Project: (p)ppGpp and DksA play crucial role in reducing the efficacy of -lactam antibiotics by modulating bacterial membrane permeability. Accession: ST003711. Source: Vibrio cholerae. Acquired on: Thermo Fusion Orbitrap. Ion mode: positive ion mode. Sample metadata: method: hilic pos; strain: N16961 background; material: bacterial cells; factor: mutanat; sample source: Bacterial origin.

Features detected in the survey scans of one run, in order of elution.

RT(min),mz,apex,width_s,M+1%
19.93,445.408,4.9e3,16,-
19.96,515.413,5.2e4,21,31
19.96,302.751,1.7e4,112,-
19.96,380.707,7.6e3,50,-
19.96,366.731,7.3e3,76,-
19.96,344.266,6.4e3,75,-
19.99,167.154,2.0e4,21,-
19.99,573.466,1.9e4,23,44
19.99,153.139,1.7e4,25,-
19.99,537.395,9.6e3,21,-
19.99,560.583,5.0e3,25,-
20.02,139.123,2.9e4,28,-
20.02,274.274,1.8e4,20,-
20.02,382.699,1.1e4,83,-
20.02,574.560,5.2e3,57,-
20.02,290.277,4.7e3,50,-
20.05,160.901,5.7e4,273,-
20.05,288.290,2.7e4,25,-
20.05,168.862,1.2e4,142,-
20.05,560.471,9.6e3,21,-
20.05,600.520,8.6e3,30,-
20.05,195.123,7.1e3,27,-
20.05,360.709,6.5e3,85,-
20.05,286.238,6.3e3,74,-
20.05,508.679,5.7e3,14,-
20.05,546.653,5.0e3,57,-
20.05,500.627,4.9e3,37,-
20.08,684.203,2.8e4,35,47
20.08,97.076,6.2e3,28,-
20.11,450.616,9.1e3,64,-
20.11,448.619,4.7e3,14,-
20.14,202.180,2.7e4,50,-
20.14,628.551,1.3e4,23,31
20.14,424.697,7.1e3,73,-
20.14,152.888,6.7e3,89,-
20.14,460.626,6.7e3,80,-
20.14,133.086,6.0e3,44,-
20.14,352.762,5.0e3,53,-
20.17,324.740,1.7e4,83,-
20.17,326.738,1.5e4,98,-
